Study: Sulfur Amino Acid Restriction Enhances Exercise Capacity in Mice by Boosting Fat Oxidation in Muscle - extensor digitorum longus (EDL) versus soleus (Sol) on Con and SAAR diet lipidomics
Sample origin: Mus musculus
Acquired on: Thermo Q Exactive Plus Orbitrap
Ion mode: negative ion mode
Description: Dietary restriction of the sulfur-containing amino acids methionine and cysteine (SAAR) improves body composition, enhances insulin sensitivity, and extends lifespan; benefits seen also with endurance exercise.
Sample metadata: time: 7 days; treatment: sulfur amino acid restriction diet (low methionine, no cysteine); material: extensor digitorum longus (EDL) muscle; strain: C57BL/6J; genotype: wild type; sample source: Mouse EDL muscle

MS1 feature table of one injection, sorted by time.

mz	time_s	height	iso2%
742.990	964	6.5e4	-
759.968	964	5.1e4	-
537.489	964	4.8e4	-
211.098	964	4.3e4	-
969.888	964	3.9e4	-
692.342	965	9.5e4	-
493.499	965	9.1e4	-
863.658	965	8.0e4	-
693.652	965	7.8e4	-
808.666	965	6.6e4	-
255.087	965	5.6e4	-
808.632	967	8.7e4	-
832.560	967	5.5e4	-
772.588	967	5.4e4	-
490.302	967	4.4e4	-
228.205	967	4.2e4	-
803.632	968	4.7e4	-
255.124	968	4.3e4	-
736.223	968	4.2e4	-
301.145	968	4.2e4	-
941.693	968	4.1e4	-
791.543	969	6.8e4	-
671.586	969	6.0e4	-
639.521	969	5.6e4	-
259.155	969	4.1e4	-
722.650	969	3.9e4	-
225.113	969	3.7e4	-
812.660	971	1.0e5	-
982.871	971	7.1e4	-
255.364	971	5.9e4	-
752.697	971	5.0e4	-
423.112	971	4.0e4	-
431.228	972	5.5e4	-
954.687	972	5.1e4	-
331.176	972	4.5e4	-
271.192	972	3.7e4	-
781.609	974	1.1e5	-
821.643	974	8.5e4	-
994.806	974	7.7e4	-
421.405	974	7.4e4	-
709.564	974	6.2e4	-
761.299	974	5.6e4	-
727.008	975	1.2e5	-
820.644	975	8.6e4	-
933.770	975	6.5e4	-
789.661	975	5.4e4	-
216.880	975	4.0e4	-
509.457	975	3.7e4	-
637.590	976	8.3e4	-
791.636	976	7.4e4	-
798.606	976	6.6e4	-
283.418	976	6.5e4	-
967.764	976	4.2e4	-
745.286	976	4.1e4	-
382.131	976	3.8e4	-
243.087	978	4.7e4	-
491.317	978	4.6e4	-
950.768	978	4.5e4	-
201.077	978	4.4e4	-
846.659	979	4.8e4	-
763.278	979	4.6e4	-
481.426	979	4.5e4	-
977.796	981	5.4e4	-
355.112	981	4.7e4	-
503.229	981	4.3e4	-
646.954	981	4.2e4	-
767.688	981	4.0e4	-
832.645	982	7.8e4	-
403.197	982	5.3e4	-
941.857	983	4.7e4	-
201.904	983	4.0e4	-
221.842	983	4.0e4	-
283.111	985	7.8e4	-
760.315	985	5.8e4	-
433.140	985	5.2e4	-
755.595	985	4.9e4	-
846.601	985	4.9e4	-
805.647	985	4.3e4	-
297.135	985	4.1e4	-
743.985	985	3.8e4	-
876.680	986	1.1e5	-
277.145	986	5.8e4	-
490.302	986	5.3e4	-
761.926	986	4.9e4	-
629.492	986	4.7e4	-
311.223	986	4.7e4	-
753.650	988	1.1e5	-
269.140	988	4.9e4	-
944.658	989	9.8e4	-
277.181	989	6.1e4	-
747.723	989	5.7e4	-
387.203	989	5.2e4	-
744.285	990	6.4e4	-
204.940	990	6.2e4	-
920.614	990	5.8e4	-
811.588	990	5.7e4	-
353.216	990	5.2e4	-
709.564	990	5.0e4	-
465.468	990	4.6e4	-
760.278	992	8.4e4	-
283.413	992	5.4e4	-
503.250	992	4.1e4	-
207.103	992	3.8e4	-
866.339	993	9.9e4	-
823.442	993	4.5e4	-
537.489	993	4.3e4	-
298.943	995	9.1e4	-
756.593	995	9.1e4	-
591.581	995	8.7e4	-
202.903	995	5.1e4	-
828.392	995	4.9e4	-
847.823	996	1.1e5	-
662.970	996	7.0e4	-
752.362	996	5.9e4	-
255.360	996	5.4e4	-
675.561	996	5.0e4	-
519.149	996	4.6e4	-
637.590	997	1.0e5	-
875.855	997	8.3e4	-
283.418	997	7.9e4	-
312.299	997	5.3e4	-
338.240	997	5.0e4	-
716.300	997	4.8e4	-
301.217	997	4.7e4	-
697.591	997	4.7e4	-
736.215	997	4.5e4	-
433.141	997	4.2e4	-
327.191	999	4.6e4	-
507.515	1000	9.1e4	-
255.103	1000	7.4e4	-
876.727	1000	6.5e4	-
791.542	1000	6.1e4	-
836.680	1000	5.9e4	-
818.589	1000	5.9e4	-
982.773	1000	5.7e4	-
795.412	1000	5.3e4	-
228.205	1000	5.2e4	-
201.904	1000	4.8e4	-
242.221	1000	4.7e4	-
297.135	1000	3.6e4	-
217.108	1002	4.6e4	-
828.689	1003	7.3e4	-
768.671	1003	6.9e4	-
226.982	1003	4.2e4	-
965.864	1004	5.9e4	-
928.701	1004	5.6e4	-
363.252	1004	5.5e4	-
301.166	1004	4.6e4	-
343.140	1004	4.2e4	-
225.186	1004	4.1e4	-
720.375	1006	9.3e4	-
219.845	1006	7.1e4	-
900.714	1009	6.3e4	-
331.177	1009	5.7e4	-
683.196	1009	5.4e4	-
228.205	1009	3.7e4	-
759.959	1010	7.2e4	-
239.202	1010	4.8e4	-
202.940	1010	4.4e4	-
259.155	1010	4.2e4	-
712.648	1012	6.6e4	-
759.946	1012	5.1e4	-
401.130	1013	6.6e4	-
713.586	1013	6.2e4	-
353.216	1013	5.4e4	-
733.623	1013	5.2e4	-
811.588	1013	4.4e4	-
855.629	1014	7.7e4	-
761.298	1014	6.9e4	-
283.119	1014	6.5e4	-
941.856	1014	6.4e4	-
656.578	1014	5.8e4	-
437.436	1014	5.5e4	-
327.191	1014	5.4e4	-
752.698	1014	5.3e4	-
213.077	1014	5.1e4	-
521.530	1014	4.4e4	-
911.819	1014	3.9e4	-
780.393	1016	6.2e4	-
722.651	1016	5.4e4	-
782.589	1016	5.3e4	-
742.984	1017	8.3e4	-
826.633	1017	5.5e4	-
697.589	1017	4.8e4	-
253.145	1017	4.2e4	-
297.135	1017	4.2e4	-
225.113	1017	4.1e4	-
713.290	1017	3.7e4	-
445.244	1017	3.3e4	-
754.547	1019	6.2e4	-
201.077	1019	5.2e4	-
313.175	1019	3.7e4	-
747.542	1020	6.2e4	-
646.612	1020	5.5e4	-
255.088	1020	5.4e4	-
952.890	1020	5.2e4	-
301.129	1020	5.0e4	-
461.239	1020	4.9e4	-
347.171	1020	4.6e4	-
530.466	1021	7.3e4	-
